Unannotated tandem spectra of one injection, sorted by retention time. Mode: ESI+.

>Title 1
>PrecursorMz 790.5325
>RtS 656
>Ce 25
# mz,rel_int
790.5222,1860
262.2530,539
186.0779,953
185.0770,2405
184.0735,9999
167.9797,218
125.0000,204
86.0971,447
END

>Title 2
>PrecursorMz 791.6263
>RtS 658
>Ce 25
# mz,rel_int
611.5975,409
606.5563,563
507.2645,324
442.2413,311
441.2393,319
265.2721,577
264.2689,958
263.2566,1622
262.2531,2605
187.0814,310
186.0781,2304
185.9901,314
185.0772,3476
184.0735,9999
167.9800,876
125.0000,280
87.9487,417
86.0971,530
END

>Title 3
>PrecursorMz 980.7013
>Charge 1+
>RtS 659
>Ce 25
# mz,rel_int
980.7015,9999
818.6588,95
299.0613,63
298.3594,60
289.7787,52
245.1790,70
108.9675,522
108.9592,199
96.8667,51
END

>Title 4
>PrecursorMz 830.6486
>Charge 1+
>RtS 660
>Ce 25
# mz,rel_int
830.9780,71
830.6487,9999
830.3885,63
830.3220,69
END

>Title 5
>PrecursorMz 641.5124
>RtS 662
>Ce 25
# mz,rel_int
641.5093,9999
579.5925,160
466.2448,133
385.3870,384
384.3824,184
357.3564,1162
356.3520,980
329.2452,253
313.2738,225
312.2978,854
311.2945,927
284.2658,285
283.2636,428
147.9665,114
END

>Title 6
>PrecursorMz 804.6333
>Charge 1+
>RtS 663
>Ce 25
# mz,rel_int
804.6330,9999
201.1627,163
201.1426,56
185.0770,200
184.0736,864
86.0970,56
END

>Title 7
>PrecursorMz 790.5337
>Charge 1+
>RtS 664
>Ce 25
# mz,rel_int
790.5288,4165
605.5501,773
506.2619,351
441.2387,394
264.2687,1689
262.2534,334
186.0780,999
185.9906,201
185.0771,2494
184.0736,9999
167.9800,506
86.0971,442
END

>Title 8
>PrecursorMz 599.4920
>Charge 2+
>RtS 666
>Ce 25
# mz,rel_int
1038.9332,2024
864.8674,1680
863.8801,2517
790.7863,709
789.7855,1496
608.7253,460
604.1465,445
599.4922,6059
577.4935,1867
565.6392,762
560.5003,498
520.4735,3513
519.9754,6113
509.9517,566
432.9428,572
432.4391,1210
371.9244,452
335.1051,833
302.1865,699
281.2339,494
250.1555,465
233.1282,943
220.0429,1263
217.0642,1981
214.2920,408
199.5577,446
197.1658,1164
196.6135,494
176.0705,901
160.0428,9999
126.6544,466
118.6838,476
114.0375,1160
106.8747,447
105.5473,413
97.4843,1225
END

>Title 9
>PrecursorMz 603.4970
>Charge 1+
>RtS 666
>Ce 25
# mz,rel_int
603.4955,9999
471.1068,156
344.3606,190
313.2742,250
152.0688,150
96.0749,158
95.0861,287
83.0862,272
81.0702,153
END

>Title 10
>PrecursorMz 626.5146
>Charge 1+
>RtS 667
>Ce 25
# mz,rel_int
554.3614,723
494.1663,850
280.2644,1958
264.2676,1498
262.2531,9999
250.2529,1037
235.7831,679
154.1154,765
END

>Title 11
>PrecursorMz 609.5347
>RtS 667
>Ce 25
# mz,rel_int
609.5342,9999
367.3082,139
345.3289,213
299.2601,162
167.9442,117
128.8665,125
82.0601,117
END

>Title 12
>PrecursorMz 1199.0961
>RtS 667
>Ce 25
# mz,rel_int
1154.9896,386
1120.9952,388
995.7153,1257
790.8058,312
611.5436,9999
610.5409,9999
370.9209,320
261.2290,243
231.0300,337
197.1671,299
108.1070,312
END

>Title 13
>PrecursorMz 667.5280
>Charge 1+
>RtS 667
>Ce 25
# mz,rel_int
667.5218,9999
621.0931,159
397.3192,143
385.2726,213
339.2876,285
329.2433,141
275.0086,150
262.9260,127
102.1279,175
87.9758,121
80.9482,161
END

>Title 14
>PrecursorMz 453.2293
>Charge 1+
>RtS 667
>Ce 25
# mz,rel_int
103.7994,318
102.1283,9999
97.4845,350
76.2970,295
END

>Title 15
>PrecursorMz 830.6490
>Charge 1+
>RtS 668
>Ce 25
# mz,rel_int
830.6494,9999
762.5391,89
185.0776,167
184.0734,702
123.0921,64
END

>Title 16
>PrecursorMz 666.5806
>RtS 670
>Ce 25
# mz,rel_int
666.5737,9999
582.0182,65
512.5890,72
382.3679,662
331.3594,89
311.2940,435
104.9726,62
102.1284,819
END

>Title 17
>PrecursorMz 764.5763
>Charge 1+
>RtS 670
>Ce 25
# mz,rel_int
718.7399,286
675.6977,249
565.6419,290
262.2535,768
200.1413,206
186.0784,406
185.0773,657
184.0737,2422
102.1283,9999
END

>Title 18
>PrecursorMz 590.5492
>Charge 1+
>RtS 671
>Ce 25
# mz,rel_int
590.5488,9999
147.6403,131
END

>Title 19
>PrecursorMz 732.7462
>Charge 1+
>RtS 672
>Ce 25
# mz,rel_int
732.7455,9999
714.7073,353
565.6414,263
554.5727,133
522.5956,893
521.5215,132
484.5799,131
211.1557,402
184.0735,5995
168.1133,2619
123.0919,628
86.0972,151
END

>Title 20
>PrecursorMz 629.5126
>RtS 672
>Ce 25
# mz,rel_int
629.5119,9999
535.0719,164
521.0357,191
361.2697,170
339.2894,238
325.2777,201
297.9077,175
297.3214,181
227.8875,181
END

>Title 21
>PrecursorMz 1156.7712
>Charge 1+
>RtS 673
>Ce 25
# mz,rel_int
1156.7709,9999
994.7170,1323
END

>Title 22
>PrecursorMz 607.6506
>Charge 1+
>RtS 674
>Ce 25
# mz,rel_int
607.6504,9999
522.5976,2411
86.0607,1608
END

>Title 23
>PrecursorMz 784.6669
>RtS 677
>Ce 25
# mz,rel_int
725.5005,1153
658.1647,228
643.5911,358
622.6128,1465
604.6035,9999
601.5143,1265
586.5895,614
579.5327,774
441.2377,205
394.2257,222
302.3058,887
284.2953,2012
266.2847,1036
184.0735,4768
162.9557,308
146.9819,2890
109.1015,273
95.0860,239
86.0971,1434
83.0862,416
END

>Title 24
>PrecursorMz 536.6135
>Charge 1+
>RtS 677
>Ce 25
# mz,rel_int
536.6139,9999
444.5067,96
299.0620,162
282.3134,114
266.7162,103
215.9878,107
161.0464,103
160.0429,495
END

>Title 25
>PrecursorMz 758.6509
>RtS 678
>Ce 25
# mz,rel_int
610.8340,293
596.5992,1972
596.5223,222
578.5880,9999
578.4957,373
560.5748,523
548.6154,502
415.0351,538
359.0290,492
355.0719,220
312.3256,1106
302.3069,1069
299.0619,1179
284.2954,2131
266.2842,1083
265.7477,219
239.0952,280
184.0735,7773
167.0553,401
95.0859,348
91.0578,238
86.0973,332
END

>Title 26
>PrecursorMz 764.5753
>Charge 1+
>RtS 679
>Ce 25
# mz,rel_int
185.0765,327
184.0733,1700
102.1283,9999
END

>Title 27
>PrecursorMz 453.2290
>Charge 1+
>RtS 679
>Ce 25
# mz,rel_int
102.1283,9999
97.4818,599
95.3580,368
94.5813,361
90.0212,438
87.6830,385
END

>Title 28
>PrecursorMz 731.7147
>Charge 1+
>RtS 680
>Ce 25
# mz,rel_int
731.7106,536
713.7029,9999
660.6760,686
591.6213,1006
534.5959,442
522.5975,324
515.9308,200
392.2915,278
340.2928,940
339.2884,837
338.0629,217
184.0733,986
160.0439,250
139.0872,244
123.0918,1915
END

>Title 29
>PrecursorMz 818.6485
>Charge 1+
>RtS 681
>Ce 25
# mz,rel_int
818.6489,9999
633.5861,184
184.0736,806
90.9612,617
90.9549,147
86.0975,52
END

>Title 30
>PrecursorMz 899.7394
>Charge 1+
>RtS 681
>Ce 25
# mz,rel_int
899.7383,9999
855.7470,2070
825.7139,219
752.6990,459
740.7030,7162
722.6961,536
720.6841,593
619.8587,215
591.6187,2035
565.6383,434
548.6159,1163
522.5991,965
389.2903,236
305.7139,220
283.9594,215
231.1138,789
219.1131,2597
101.0715,570
99.9711,425
END

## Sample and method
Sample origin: Homo sapiens
MS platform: Thermo Q Exactive Orbitrap
Strain: RCC4
Genotype: STBD1 knockdown (shSTBD1)
Method: positive ion mode
Material: renal cancer cells
Extract: methanol-chloroform lipid extraction
Medium: DMEM with 10% fetal bovine serum
Study: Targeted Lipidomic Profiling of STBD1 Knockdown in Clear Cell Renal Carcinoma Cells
